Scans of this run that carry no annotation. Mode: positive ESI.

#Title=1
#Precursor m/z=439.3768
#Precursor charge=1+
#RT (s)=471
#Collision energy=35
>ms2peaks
productMz 155.111 intensity 31
productMz 173.198 intensity 9
productMz 211.104 intensity 100
productMz 237.214 intensity 12
productMz 239.028 intensity 10
productMz 287.261 intensity 6
productMz 295.187 intensity 15
productMz 300.362 intensity 31
productMz 312.897 intensity 6
productMz 336.268 intensity 10
productMz 341.326 intensity 8
productMz 368.104 intensity 12
productMz 393.450 intensity 28
productMz 394.227 intensity 50
productMz 398.019 intensity 9
productMz 421.258 intensity 77
productMz 425.717 intensity 66
END

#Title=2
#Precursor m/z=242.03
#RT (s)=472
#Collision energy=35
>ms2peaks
productMz 96.979 intensity 2
productMz 129.063 intensity 3
productMz 195.963 intensity 4
productMz 200.891 intensity 100
productMz 212.181 intensity 8
productMz 214.072 intensity 1
productMz 223.201 intensity 2
productMz 224.186 intensity 4
productMz 225.006 intensity 2
productMz 231.161 intensity 10
productMz 233.039 intensity 4
END

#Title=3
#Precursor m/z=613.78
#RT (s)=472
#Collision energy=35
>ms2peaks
productMz 596.063 intensity 100
END

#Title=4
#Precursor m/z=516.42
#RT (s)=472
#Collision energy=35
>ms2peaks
productMz 215.228 intensity 10
productMz 271.219 intensity 14
productMz 299.322 intensity 41
productMz 327.407 intensity 2
productMz 355.308 intensity 15
productMz 383.339 intensity 46
productMz 411.450 intensity 100
productMz 427.784 intensity 2
productMz 489.678 intensity 10
productMz 498.459 intensity 1
END

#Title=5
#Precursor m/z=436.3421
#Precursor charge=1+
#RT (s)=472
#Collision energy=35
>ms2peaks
productMz 198.814 intensity 4
productMz 261.139 intensity 3
productMz 279.301 intensity 4
productMz 287.170 intensity 1
productMz 314.969 intensity 2
productMz 345.337 intensity 2
productMz 356.146 intensity 3
productMz 391.062 intensity 100
productMz 391.915 intensity 6
productMz 394.444 intensity 2
productMz 419.394 intensity 2
END

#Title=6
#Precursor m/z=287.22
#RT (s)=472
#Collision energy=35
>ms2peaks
productMz 125.071 intensity 65
productMz 160.949 intensity 18
productMz 162.924 intensity 18
productMz 174.897 intensity 11
productMz 184.878 intensity 19
productMz 199.162 intensity 57
productMz 213.237 intensity 14
productMz 225.053 intensity 14
productMz 242.837 intensity 24
productMz 245.883 intensity 67
productMz 251.066 intensity 27
productMz 266.797 intensity 21
productMz 269.298 intensity 100
END

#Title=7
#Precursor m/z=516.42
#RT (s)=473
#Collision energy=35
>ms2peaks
productMz 243.270 intensity 18
productMz 271.296 intensity 29
productMz 299.352 intensity 20
productMz 327.276 intensity 24
productMz 353.901 intensity 9
productMz 355.236 intensity 56
productMz 411.372 intensity 100
productMz 441.078 intensity 23
productMz 452.538 intensity 41
productMz 469.824 intensity 8
productMz 474.728 intensity 28
productMz 481.159 intensity 10
productMz 498.151 intensity 36
END

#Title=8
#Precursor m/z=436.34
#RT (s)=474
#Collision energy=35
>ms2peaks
productMz 260.777 intensity 2
productMz 279.079 intensity 2
productMz 374.178 intensity 2
productMz 391.246 intensity 100
productMz 394.730 intensity 3
productMz 418.391 intensity 4
END

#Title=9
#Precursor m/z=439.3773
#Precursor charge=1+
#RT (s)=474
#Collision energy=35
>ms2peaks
productMz 155.088 intensity 78
productMz 210.877 intensity 100
productMz 243.151 intensity 67
productMz 351.117 intensity 91
productMz 380.142 intensity 85
productMz 398.441 intensity 33
END

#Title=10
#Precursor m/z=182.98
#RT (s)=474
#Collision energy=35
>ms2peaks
productMz 141.896 intensity 100
productMz 154.964 intensity 1
productMz 159.964 intensity 2
END

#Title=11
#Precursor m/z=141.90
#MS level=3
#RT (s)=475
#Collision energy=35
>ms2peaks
productMz 97.849 intensity 100
productMz 113.879 intensity 5
productMz 139.641 intensity 1
END

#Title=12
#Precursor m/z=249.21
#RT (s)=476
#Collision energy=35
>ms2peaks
productMz 117.009 intensity 8
productMz 134.823 intensity 1
productMz 159.019 intensity 3
productMz 172.917 intensity 100
productMz 175.111 intensity 8
productMz 203.126 intensity 3
productMz 208.041 intensity 3
productMz 220.961 intensity 13
productMz 228.845 intensity 2
productMz 231.097 intensity 15
productMz 243.809 intensity 2
END

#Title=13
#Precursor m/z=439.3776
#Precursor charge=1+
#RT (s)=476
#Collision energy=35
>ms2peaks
productMz 154.908 intensity 34
productMz 157.097 intensity 40
productMz 183.186 intensity 36
productMz 211.164 intensity 23
productMz 368.372 intensity 60
productMz 401.190 intensity 42
productMz 421.072 intensity 100
END

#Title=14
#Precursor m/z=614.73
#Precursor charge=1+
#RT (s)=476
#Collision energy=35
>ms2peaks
productMz 333.158 intensity 21
productMz 467.189 intensity 39
productMz 483.102 intensity 57
productMz 567.135 intensity 12
productMz 572.767 intensity 31
productMz 585.670 intensity 100
END

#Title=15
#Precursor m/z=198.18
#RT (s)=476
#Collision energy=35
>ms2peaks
productMz 70.955 intensity 12
productMz 72.053 intensity 3
productMz 74.088 intensity 5
productMz 79.036 intensity 4
productMz 81.096 intensity 15
productMz 86.042 intensity 11
productMz 93.007 intensity 37
productMz 95.058 intensity 9
productMz 97.018 intensity 37
productMz 100.027 intensity 10
productMz 101.053 intensity 8
productMz 102.000 intensity 4
productMz 106.987 intensity 21
productMz 109.026 intensity 3
productMz 110.890 intensity 23
productMz 114.040 intensity 25
productMz 121.007 intensity 31
productMz 123.086 intensity 13
productMz 124.106 intensity 12
productMz 125.024 intensity 45
productMz 135.054 intensity 11
productMz 139.060 intensity 7
productMz 153.171 intensity 4
productMz 154.049 intensity 3
productMz 156.062 intensity 34
productMz 156.883 intensity 60
productMz 163.020 intensity 19
productMz 170.039 intensity 30
productMz 178.015 intensity 27
productMz 180.056 intensity 100
productMz 181.120 intensity 5
productMz 182.014 intensity 8
END

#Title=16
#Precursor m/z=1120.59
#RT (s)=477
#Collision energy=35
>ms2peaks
productMz 655.565 intensity 100
productMz 1033.503 intensity 96
productMz 1085.376 intensity 75
END

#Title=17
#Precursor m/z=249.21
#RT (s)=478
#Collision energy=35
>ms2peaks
productMz 114.869 intensity 19
productMz 116.874 intensity 5
productMz 121.055 intensity 1
productMz 158.892 intensity 1
productMz 172.895 intensity 100
productMz 174.982 intensity 4
productMz 176.903 intensity 1
productMz 189.032 intensity 2
productMz 190.846 intensity 1
productMz 192.835 intensity 2
productMz 203.045 intensity 6
productMz 206.920 intensity 1
productMz 207.945 intensity 1
productMz 231.080 intensity 13
productMz 243.047 intensity 5
END

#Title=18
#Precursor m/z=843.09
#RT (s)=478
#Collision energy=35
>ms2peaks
productMz 785.172 intensity 100
productMz 834.592 intensity 51
END

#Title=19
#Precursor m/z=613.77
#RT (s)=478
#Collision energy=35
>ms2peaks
productMz 356.270 intensity 29
productMz 483.320 intensity 61
productMz 559.778 intensity 36
productMz 572.457 intensity 100
END

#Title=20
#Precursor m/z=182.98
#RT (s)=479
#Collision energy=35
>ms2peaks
productMz 139.033 intensity 1
productMz 141.914 intensity 100
productMz 165.127 intensity 2
END

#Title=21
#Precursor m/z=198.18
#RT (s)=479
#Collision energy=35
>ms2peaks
productMz 72.042 intensity 8
productMz 81.047 intensity 18
productMz 82.113 intensity 2
productMz 82.894 intensity 72
productMz 85.046 intensity 2
productMz 86.065 intensity 6
productMz 93.095 intensity 62
productMz 94.978 intensity 29
productMz 97.039 intensity 76
productMz 100.103 intensity 14
productMz 106.095 intensity 9
productMz 107.075 intensity 32
productMz 109.952 intensity 4
productMz 110.968 intensity 29
productMz 114.081 intensity 18
productMz 121.004 intensity 33
productMz 122.911 intensity 8
productMz 123.850 intensity 7
productMz 124.884 intensity 18
productMz 126.052 intensity 14
productMz 135.178 intensity 17
productMz 139.143 intensity 11
productMz 154.004 intensity 4
productMz 157.001 intensity 100
productMz 163.110 intensity 17
productMz 180.111 intensity 75
productMz 181.137 intensity 47
END

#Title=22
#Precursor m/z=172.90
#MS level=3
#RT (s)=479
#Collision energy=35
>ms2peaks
productMz 114.905 intensity 34
productMz 116.959 intensity 100
productMz 128.205 intensity 60
END

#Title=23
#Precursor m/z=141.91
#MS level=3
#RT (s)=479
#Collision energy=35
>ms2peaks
productMz 97.777 intensity 100
productMz 113.903 intensity 5
END

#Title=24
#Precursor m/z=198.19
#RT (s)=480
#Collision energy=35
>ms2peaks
productMz 56.956 intensity 8
productMz 68.901 intensity 27
productMz 71.876 intensity 2
productMz 80.943 intensity 21
productMz 81.973 intensity 5
productMz 82.887 intensity 52
productMz 84.890 intensity 10
productMz 86.001 intensity 11
productMz 91.098 intensity 9
productMz 92.954 intensity 41
productMz 95.031 intensity 23
productMz 97.003 intensity 45
productMz 98.941 intensity 6
productMz 99.905 intensity 17
productMz 107.040 intensity 18
productMz 109.004 intensity 4
productMz 110.009 intensity 2
productMz 110.984 intensity 15
productMz 114.023 intensity 27
productMz 121.083 intensity 38
productMz 123.150 intensity 6
productMz 124.163 intensity 7
productMz 124.951 intensity 5
productMz 126.038 intensity 6
productMz 127.985 intensity 25
productMz 135.071 intensity 26
productMz 152.057 intensity 15
productMz 156.909 intensity 65
productMz 163.122 intensity 3
productMz 177.990 intensity 10
productMz 180.005 intensity 100
productMz 181.021 intensity 25
END

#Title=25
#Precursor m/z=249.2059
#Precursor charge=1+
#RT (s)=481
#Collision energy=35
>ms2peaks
productMz 100.898 intensity 6
productMz 114.898 intensity 38
productMz 117.020 intensity 9
productMz 122.982 intensity 1
productMz 133.133 intensity 1
productMz 158.886 intensity 9
productMz 167.129 intensity 1
productMz 172.989 intensity 100
productMz 175.084 intensity 15
productMz 193.068 intensity 6
productMz 203.069 intensity 8
productMz 204.762 intensity 3
productMz 206.882 intensity 2
productMz 208.902 intensity 4
productMz 231.031 intensity 16
END

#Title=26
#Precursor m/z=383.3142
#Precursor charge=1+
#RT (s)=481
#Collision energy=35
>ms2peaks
productMz 137.070 intensity 7
productMz 182.944 intensity 5
productMz 239.145 intensity 100
productMz 248.988 intensity 15
productMz 310.999 intensity 18
productMz 314.765 intensity 11
productMz 338.831 intensity 13
productMz 341.957 intensity 35
productMz 342.868 intensity 6
productMz 354.743 intensity 17
productMz 365.128 intensity 41
END

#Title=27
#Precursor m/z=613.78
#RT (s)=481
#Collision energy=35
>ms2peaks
productMz 525.904 intensity 100
END

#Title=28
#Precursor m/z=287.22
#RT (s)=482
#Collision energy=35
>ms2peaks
productMz 125.053 intensity 6
productMz 174.889 intensity 10
productMz 188.913 intensity 5
productMz 198.988 intensity 18
productMz 205.021 intensity 4
productMz 206.908 intensity 11
productMz 223.044 intensity 14
productMz 225.115 intensity 33
productMz 238.863 intensity 3
productMz 245.976 intensity 4
productMz 252.313 intensity 11
productMz 257.285 intensity 11
productMz 259.006 intensity 13
productMz 269.277 intensity 100
productMz 275.808 intensity 53
productMz 277.327 intensity 7
productMz 281.187 intensity 25
END

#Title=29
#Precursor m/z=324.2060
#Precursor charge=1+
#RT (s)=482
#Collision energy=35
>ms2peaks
productMz 213.081 intensity 3
productMz 268.215 intensity 24
productMz 269.260 intensity 100
productMz 279.221 intensity 1
productMz 289.125 intensity 1
productMz 307.130 intensity 2
productMz 307.822 intensity 2
END

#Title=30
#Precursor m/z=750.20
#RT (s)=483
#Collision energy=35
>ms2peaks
productMz 374.756 intensity 25
productMz 508.298 intensity 53
productMz 659.639 intensity 11
productMz 675.975 intensity 100
productMz 702.430 intensity 54
productMz 731.875 intensity 43
END

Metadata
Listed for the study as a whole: food metagenome, blank sample
Acquired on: LTQ-FT (Thermo Fisher Scientific)
This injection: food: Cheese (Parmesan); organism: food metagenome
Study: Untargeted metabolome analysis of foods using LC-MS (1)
